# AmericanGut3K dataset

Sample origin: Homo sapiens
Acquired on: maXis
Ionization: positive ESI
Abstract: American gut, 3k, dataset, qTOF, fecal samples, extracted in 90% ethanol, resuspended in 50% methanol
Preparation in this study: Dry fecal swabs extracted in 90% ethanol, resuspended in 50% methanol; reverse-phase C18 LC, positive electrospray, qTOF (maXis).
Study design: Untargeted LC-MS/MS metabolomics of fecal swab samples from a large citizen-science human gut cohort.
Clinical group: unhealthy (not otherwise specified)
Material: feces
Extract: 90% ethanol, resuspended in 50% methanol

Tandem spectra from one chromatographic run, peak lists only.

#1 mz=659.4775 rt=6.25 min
                  m/z    Relative intensity
               87.043                     1
               89.059                     7
              133.085                     7
              177.112                     5
              221.138                     3
              227.201                   100
              228.204                    14
              229.206                     2
              265.165                     1
              291.232                     1
              463.252                     2
              641.448                    11
              642.450                     5
              643.455                     1
              659.479                    18

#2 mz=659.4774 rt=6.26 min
                  m/z    Relative intensity
               89.059                     6
              133.085                     7
              177.112                     4
              221.139                     1
              227.201                   100
              228.204                    15
              229.206                     1
              463.253                     2
              597.421                     1
              641.447                     9
              642.451                     3
              659.477                    15

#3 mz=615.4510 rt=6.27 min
                  m/z    Relative intensity
               89.059                     6
              133.085                     7
              177.111                     4
              221.138                     2
              227.201                   100
              228.204                    16
              229.206                     2
              359.281                     1
              419.226                     1
              553.396                     2
              597.421                    20
              598.425                     7
              599.426                     1
              615.452                    21

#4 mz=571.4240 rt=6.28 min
                  m/z    Relative intensity
               89.059                     4
              133.085                     6
              177.111                     3
              221.138                     1
              227.201                   100
              228.204                    17
              229.207                     1
              375.200                     1
              553.395                    16
              554.399                     5
              571.425                     9

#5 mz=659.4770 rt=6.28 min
                  m/z    Relative intensity
               89.059                     5
              133.085                     7
              177.111                     3
              221.137                     1
              227.201                   100
              228.204                    16
              229.207                     2
              463.253                     2
              597.421                     2
              598.423                     1
              641.449                     9
              642.450                     3
              659.477                    14

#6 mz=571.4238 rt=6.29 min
                  m/z    Relative intensity
               89.059                     4
              133.086                     6
              177.112                     3
              227.200                   100
              228.204                    15
              229.206                     2
              359.277                     1
              553.394                    16
              554.397                     5
              571.424                     9

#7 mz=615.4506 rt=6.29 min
                  m/z    Relative intensity
               89.059                     5
              133.086                     6
              177.113                     3
              221.137                     1
              227.200                   100
              228.204                    16
              229.207                     2
              419.223                     1
              553.396                     2
              597.420                    13
              598.425                     4
              599.425                     1
              615.451                    14

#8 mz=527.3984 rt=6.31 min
                  m/z    Relative intensity
               89.059                     3
              133.085                     4
              177.112                     2
              227.200                   100
              228.204                    15
              229.206                     2
              509.369                    17
              510.373                     4
              527.397                     5

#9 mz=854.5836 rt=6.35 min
                  m/z    Relative intensity
               85.099                     6
               87.044                     9
               89.058                    20
              121.063                     5
              133.085                    31
              147.069                     4
              177.111                     9
              221.138                     7
              247.206                    19
              291.234                    15
              773.425                     6
              850.532                    10
              851.462                     5
              851.535                     7
              851.572                     8
              852.509                     7
              852.560                    11
              854.587                   100

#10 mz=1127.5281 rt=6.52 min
                  m/z    Relative intensity
              169.099                     6
              626.371                     4
              708.393                     4
              767.398                     7
              827.425                     8
              887.432                     8
              888.448                     5
              947.469                     7
             1006.499                     4
             1007.490                     9
             1065.531                     7
             1067.506                    12
             1068.486                     5
             1069.520                     5
             1123.587                     4
             1124.561                     5
             1125.547                    36
             1127.533                   100

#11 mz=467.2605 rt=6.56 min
                  m/z    Relative intensity
               89.064                     5
              135.119                     4
              149.130                     4
              163.151                     3
              165.090                     3
              205.196                    18
              227.199                     5
              294.316                     5
              347.213                     3
              405.260                     3
              406.262                     4
              407.240                    17
              408.241                     7
              464.304                     6
              465.240                     4
              465.282                     8
              465.304                     9
              467.263                   100

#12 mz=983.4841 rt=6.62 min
                  m/z    Relative intensity
              563.337                     5
              623.358                     6
              683.377                     7
              684.380                     4
              743.396                     7
              744.402                     5
              802.446                     5
              803.423                     7
              804.423                     4
              863.443                     9
              864.437                     4
              923.467                    11
              924.466                     7
              979.491                     4
              979.528                     5
              981.507                    33
              981.637                    11
              983.490                   100

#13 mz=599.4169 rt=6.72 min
                  m/z    Relative intensity
               89.059                     1
              133.086                     3
              161.079                     1
              163.143                     1
              177.106                     2
              205.107                     1
              223.156                     1
              227.200                   100
              228.205                    13
              255.228                     2
              256.234                     2
              283.272                     1
              357.275                     1
              403.187                     1
              596.362                     2
              597.294                     3
              597.375                     2
              599.416                    14

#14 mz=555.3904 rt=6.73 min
                  m/z    Relative intensity
               89.058                     4
              133.085                     3
              177.111                     4
              221.148                     2
              227.200                   100
              228.204                    16
              255.231                    22
              256.232                     4
              257.226                     4
              259.239                     2
              379.280                     2
              509.370                     4
              537.364                     3
              552.317                     2
              552.866                     2
              553.314                     7
              553.326                     7
              555.389                    16

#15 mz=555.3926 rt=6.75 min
                  m/z    Relative intensity
               89.058                     3
              121.104                     2
              133.086                     3
              135.119                     2
              163.146                     2
              177.168                     2
              227.200                   100
              228.204                    18
              255.231                    10
              256.235                     4
              257.229                     3
              259.238                     2
              293.203                     2
              379.276                     2
              509.366                     4
              552.867                     2
              553.333                     6
              555.391                    14

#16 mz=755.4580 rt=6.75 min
                  m/z    Relative intensity
               85.099                     4
               99.079                     5
              133.087                     5
              157.124                     6
              171.143                     4
              175.146                     5
              513.321                     9
              573.336                    12
              574.345                     5
              633.362                    10
              634.366                     7
              693.379                    29
              694.384                    11
              751.510                     4
              752.427                    13
              752.523                     8
              753.404                   100
              755.459                    90

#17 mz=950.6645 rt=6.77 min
                  m/z    Relative intensity
               87.047                     2
               89.059                     7
              117.090                     2
              131.073                     3
              133.084                    10
              139.109                     2
              143.088                     2
              177.113                     7
              255.232                   100
              256.236                    19
              257.240                     2
              299.253                     3
              708.698                     2
              933.642                     4
              934.645                     3
              947.548                     2
              948.622                     2
              950.664                    57

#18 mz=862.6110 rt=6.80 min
                  m/z    Relative intensity
               89.059                     6
              133.085                    10
              177.112                     2
              255.232                   100
              256.235                    17
              257.238                     2
              299.260                     1
              639.361                     2
              845.589                     3
              846.593                     1
              862.612                    55

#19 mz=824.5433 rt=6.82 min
                  m/z    Relative intensity
              255.231                     2
              256.235                     2
              257.239                     1
              595.331                     2
              820.590                     2
              824.544                   100

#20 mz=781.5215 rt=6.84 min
                  m/z    Relative intensity
              551.303                     1
              779.514                   100
              781.520                    11

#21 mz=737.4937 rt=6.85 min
                  m/z    Relative intensity
              507.276                     1
              735.487                   100
              737.494                    10

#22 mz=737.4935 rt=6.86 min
                  m/z    Relative intensity
              507.278                     1
              735.488                   100
              737.494                    10

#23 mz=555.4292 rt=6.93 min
                  m/z    Relative intensity
               89.059                     3
              133.085                     3
              177.112                     1
              255.232                   100
              256.235                    17
              257.240                     2
              331.172                     1
              537.400                    18
              538.404                     6
              539.406                     1
              555.429                     7

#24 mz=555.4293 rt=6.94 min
                  m/z    Relative intensity
               89.059                     2
              133.085                     3
              177.111                     2
              255.232                   100
              256.235                    16
              257.238                     2
              537.400                    22
              538.404                     7
              539.410                     1
              555.430                     9

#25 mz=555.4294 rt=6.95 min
                  m/z    Relative intensity
               89.059                     2
              133.085                     3
              177.109                     1
              255.232                   100
              256.234                    13
              257.241                     2
              537.400                    16
              538.404                     5
              539.402                     1
              553.333                     1
              555.429                     8

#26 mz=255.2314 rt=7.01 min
                  m/z    Relative intensity
               89.063                     3
              122.071                     2
              135.115                     3
              203.957                     3
              211.955                     2
              230.951                     4
              240.937                     2
              255.233                   100

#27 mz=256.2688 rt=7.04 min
                  m/z    Relative intensity
              102.091                    90
              104.954                    83
              125.090                   100
              215.229                    93
              247.078                    62

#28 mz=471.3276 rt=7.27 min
                  m/z    Relative intensity
               80.055                     6
               81.068                     5
               86.094                     4
              123.120                     5
              135.116                     8
              171.059                     4
              177.116                     6
              177.164                     5
              195.121                     4
              217.163                     4
              220.219                     5
              235.174                     5
              345.231                     4
              412.765                     4
              468.380                     6
              469.291                     4
              469.356                     4
              471.328                   100

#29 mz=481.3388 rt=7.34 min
                  m/z    Relative intensity
               80.055                     3
               85.100                     2
               87.043                     3
               89.058                    25
               95.088                     2
              131.067                     2
              133.084                    24
              134.087                     2
              175.095                     4
              177.110                    14
              199.124                     4
              239.235                     5
              265.162                     3
              283.264                   100
              284.267                    19
              285.267                     3
              441.265                     3
              479.334                     3

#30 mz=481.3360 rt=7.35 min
                  m/z    Relative intensity
               87.044                     3
               89.059                    16
               95.086                     2
               97.099                     2
              102.067                     2
              124.080                     3
              133.085                    24
              135.119                     2
              168.109                     3
              177.111                    19
              178.116                     3
              199.124                     4
              221.135                     5
              239.234                     4
              283.027                     2
              283.262                   100
              284.265                    18
              285.267                     5

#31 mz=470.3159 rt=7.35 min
                  m/z    Relative intensity
               85.101                     3
               95.053                     4
               95.084                     6
              123.113                     4
              133.087                     7
              149.132                     4
              177.110                     4
              207.128                     4
              239.238                     8
              283.218                     5
              283.263                   100
              284.239                     4
              284.266                    23
              285.267                     3
              322.324                     3
              333.189                     4
              467.295                     5
              470.312                    18

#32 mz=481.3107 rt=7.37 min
                  m/z    Relative intensity
               87.042                     2
               89.058                    11
               95.085                     3
              124.080                     4
              133.085                    22
              134.085                     3
              146.092                     2
              177.111                     7
              221.136                     6
              239.237                     3
              265.171                     2
              283.206                     2
              283.264                    96
              284.266                    23
              285.268                     4
              470.121                     2
              479.336                     6
              481.307                   100

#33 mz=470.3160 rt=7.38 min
                  m/z    Relative intensity
               85.100                     3
               89.059                     4
              109.099                     5
              123.114                     4
              133.087                    11
              144.077                     5
              166.093                     3
              177.114                     3
              188.095                     3
              232.125                     3
              239.235                     5
              283.263                   100
              284.264                    25
              285.275                     2
              333.186                     2
              377.218                     4
              467.309                     2
              470.317                    10

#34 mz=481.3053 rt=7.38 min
                  m/z    Relative intensity
               89.055                     4
              117.088                     4
              133.084                    11
              155.101                     5
              171.134                     4
              177.106                     4
              199.126                     4
              199.168                     4
              233.068                     4
              239.234                     3
              276.160                     3
              283.265                    32
              284.268                     9
              285.267                     4
              470.315                     3
              470.806                     3
              479.350                     3
              481.305                   100

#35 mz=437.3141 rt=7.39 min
                  m/z    Relative intensity
               81.071                     5
               89.058                    36
               98.983                    18
              123.118                     5
              132.095                     4
              133.086                    14
              168.106                     4
              177.111                    13
              203.128                     4
              221.136                     6
              239.242                     4
              256.192                     4
              283.262                   100
              283.787                     3
              284.265                    38
              377.267                     9
              435.261                     7
              435.309                    10

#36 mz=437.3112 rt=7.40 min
                  m/z    Relative intensity
               81.067                     4
               87.042                     7
               89.058                    24
               98.983                    15
              102.068                     4
              116.997                     3
              124.081                     6
              133.085                    14
              163.148                     6
              177.112                    11
              239.235                     9
              283.262                   100
              284.269                    11
              285.266                     6
              299.280                     3
              377.266                     6
              378.258                     3
              435.273                     3

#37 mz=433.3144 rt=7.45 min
                  m/z    Relative intensity
               98.983                    31
              120.977                     5
              154.055                     3
              154.983                     3
              171.141                    10
              198.009                     3
              235.241                     4
              255.232                   100
              256.236                    28
              257.242                     6
              283.270                     6
              288.069                     4
              308.225                     4
              343.155                     3
              408.268                     3
              431.276                     4
              431.353                     4
              433.312                     9

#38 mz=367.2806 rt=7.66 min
                  m/z    Relative intensity
               87.045                     5
              111.116                     5
              137.132                     6
              163.154                     6
              178.078                     6
              231.213                     5
              311.285                     7
              316.287                     6
              331.318                     4
              365.286                    13
              365.325                     8
              367.285                   100

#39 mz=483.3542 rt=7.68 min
                  m/z    Relative intensity
               89.063                    10
               97.105                     5
              115.073                     5
              135.122                     5
              166.090                    17
              177.107                     5
              177.943                     5
              184.023                     5
              199.134                    11
              209.110                     6
              232.128                     9
              275.196                     6
              309.275                     6
              377.216                     8
              481.266                     7
              481.350                   100
              481.833                     5
              483.347                     8

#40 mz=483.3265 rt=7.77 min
                  m/z    Relative intensity
               80.053                     4
              102.067                     5
              119.046                     3
              123.115                     3
              130.059                     4
              171.144                     3
              215.072                     3
              234.948                     4
              294.033                     3
              302.299                     3
              306.309                     4
              312.989                     3
              319.216                     4
              338.093                     4
              347.288                     3
              480.723                     4
              481.351                   100
              483.332                    44

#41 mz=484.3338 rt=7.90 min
                  m/z    Relative intensity
               89.060                     6
              123.120                     5
              130.970                     5
              144.078                     4
              166.084                     4
              173.150                     6
              188.101                     6
              195.847                     5
              210.113                     6
              214.165                     4
              221.135                     4
              254.154                     4
              267.269                    16
              311.294                   100
              312.299                    26
              313.280                     6
              377.217                     4
              449.291                     4

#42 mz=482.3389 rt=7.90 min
                  m/z    Relative intensity
               85.103                     5
               95.084                     5
              115.108                     5
              133.090                     8
              144.074                     4
              158.118                     3
              166.094                     4
              177.111                     5
              188.102                     6
              235.119                     4
              267.271                     6
              311.294                   100
              312.297                    25
              313.291                     5
              358.304                     4
              377.235                     4
              389.254                     3
              480.299                     6

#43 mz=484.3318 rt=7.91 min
                  m/z    Relative intensity
               81.030                     5
               89.060                    15
               97.099                     6
              115.111                     3
              117.090                     7
              133.084                    12
              173.155                     9
              177.111                     6
              188.105                     5
              214.158                     3
              221.132                     5
              254.141                     5
              267.268                     6
              311.295                   100
              312.295                    27
              313.298                     3
              351.197                     5
              464.406                     5

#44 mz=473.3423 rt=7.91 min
                  m/z    Relative intensity
               87.043                     4
               89.059                    28
               97.100                     4
              117.090                     6
              131.072                     4
              133.084                    30
              143.101                     3
              177.114                    13
              221.139                     7
              265.174                     2
              268.274                     2
              309.196                     3
              311.295                   100
              312.297                    25
              313.305                     4
              353.211                     2
              470.349                     4
              471.331                     3

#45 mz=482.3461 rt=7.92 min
                  m/z    Relative intensity
               89.061                    22
               95.085                    10
               99.113                     6
              115.110                     7
              132.970                     4
              133.084                     7
              166.093                     5
              228.180                     4
              254.141                     4
              265.170                     4
              311.294                   100
              312.299                    22
              313.300                     4
              438.943                     4
              463.398                    18
              464.411                     6
              465.267                     5
              479.267                     4

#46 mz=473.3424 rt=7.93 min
                  m/z    Relative intensity
               83.084                     4
               87.044                     3
               89.059                    23
               99.080                     3
              102.065                     3
              117.092                     8
              133.084                    29
              175.133                     4
              177.113                    14
              178.114                     3
              221.136                    10
              227.201                     3
              265.160                     2
              283.265                     4
              311.294                   100
              312.298                    29
              313.301                     2
              471.343                     4

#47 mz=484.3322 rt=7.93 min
                  m/z    Relative intensity
               89.060                    17
              109.103                     7
              133.089                     6
              166.089                    14
              176.137                     5
              177.116                     7
              185.133                     5
              210.114                     5
              233.168                     5
              283.173                     6
              311.247                     6
              311.296                   100
              312.295                    24
              313.296                     7
              449.410                     6
              457.283                     6
              481.347                     6
              482.353                     6

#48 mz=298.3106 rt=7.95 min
                  m/z    Relative intensity
               85.100                     5
              161.098                     6
              243.202                     7
              256.262                    11
              296.299                     6
              298.311                   100

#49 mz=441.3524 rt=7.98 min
                  m/z    Relative intensity
               95.083                     5
              112.089                     4
              119.085                     6
              123.115                     5
              133.066                     5
              133.083                     7
              134.085                     5
              161.129                     6
              179.181                     8
              271.118                     8
              299.275                     3
              308.909                     4
              311.297                    11
              379.311                     6
              425.292                     4
              426.395                     4
              441.355                   100

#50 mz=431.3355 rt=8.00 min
                  m/z    Relative intensity
               95.087                     7
              109.100                     6
              116.994                     9
              120.082                    12
              122.106                     8
              133.076                     6
              166.085                    10
              223.150                     5
              229.002                     6
              267.278                     5
              283.263                     8
              311.297                   100
              312.293                    17
              325.259                     5
              394.117                     5
              416.277                    10
              429.250                     8
              429.299                     8

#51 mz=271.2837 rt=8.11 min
                  m/z    Relative intensity
               97.101                    41
              109.104                    27
              110.965                    26
              111.115                    37
              133.065                    27
              269.703                    15
              271.283                   100

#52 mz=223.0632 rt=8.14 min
                  m/z    Relative intensity
              103.038                    20
              115.948                    12
              153.980                    25
              155.973                    13
              156.980                    14
              159.943                    16
              177.952                    14
              178.122                    15
              190.999                    26
              191.998                    16
              196.978                    27
              200.973                    44
              207.028                    16
              209.012                    20
              210.019                    15
              223.061                   100

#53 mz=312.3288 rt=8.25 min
                  m/z    Relative intensity
               85.098                     4
              131.090                     3
              135.122                     5
              150.137                     7
              171.112                     6
              177.125                     4
              184.120                     4
              187.044                     6
              211.131                     4
              225.043                     4
              255.154                     4
              266.248                     6
              267.138                     5
              276.231                     3
              310.317                     7
              312.328                   100

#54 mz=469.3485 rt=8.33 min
                  m/z    Relative intensity
               89.059                    12
              109.099                    12
              111.113                    11
              123.114                     9
              207.215                    10
              223.156                    12
              230.155                    11
              233.146                    12
              341.730                    10
              407.347                    10
              411.357                    16
              429.023                    13
              466.307                    11
              466.491                    13
              467.363                    10
              467.506                    15
              467.538                    18
              469.353                   100

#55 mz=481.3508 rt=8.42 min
                  m/z    Relative intensity
               87.041                    23
               97.099                    10
              117.090                    10
              147.112                     8
              163.095                     8
              167.093                    10
              191.104                     7
              203.179                    13
              215.164                     6
              223.241                     6
              225.041                     7
              255.226                     8
              262.228                     7
              423.081                    10
              423.354                     9
              435.659                     7
              464.386                     7
              481.352                   100

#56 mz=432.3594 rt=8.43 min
                  m/z    Relative intensity
               85.102                     4
               95.085                     4
               98.983                    41
              116.993                     4
              137.058                     4
              151.075                    17
              152.081                    11
              163.074                     4
              164.082                    33
              165.086                     8
              173.093                     4
              176.081                     7
              189.090                    10
              190.089                     3
              191.107                   100
              192.111                    13
              414.353                    10
              432.360                    82

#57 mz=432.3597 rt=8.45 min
                  m/z    Relative intensity
               81.070                     4
               95.085                     4
               98.983                    46
              116.995                     6
              151.074                    16
              152.081                     9
              163.071                     6
              163.107                     4
              164.082                    23
              176.087                     4
              179.191                     4
              189.086                     9
              190.102                     5
              191.106                   100
              192.114                     9
              325.313                    10
              414.351                     8
              432.361                    89

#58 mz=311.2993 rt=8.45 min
                  m/z    Relative intensity
               83.048                    47
              116.100                    61
              199.192                   100
              219.876                    44
              226.184                    58
              265.010                    53
              270.300                    72
              291.235                    61
              292.231                    44
              309.131                    69
              309.330                    69

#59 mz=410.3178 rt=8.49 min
                  m/z    Relative intensity
               81.068                     6
               95.084                     5
              107.087                     4
              121.104                     4
              135.117                     5
              150.066                     7
              151.074                    43
              151.149                     5
              152.080                     6
              189.090                    16
              191.108                    11
              203.106                     7
              206.132                     6
              217.119                     7
              218.126                     5
              274.189                     5
              408.320                     5
              410.319                   100

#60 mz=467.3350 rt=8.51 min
                  m/z    Relative intensity
               95.085                     2
              107.086                     2
              109.099                     3
              121.100                     2
              135.115                     2
              215.130                     2
              221.215                     3
              227.198                     2
              233.216                     3
              239.148                     2
              255.133                     3
              283.162                     2
              298.255                     2
              407.375                     3
              464.382                     4
              465.284                     2
              465.361                     3
              467.338                   100
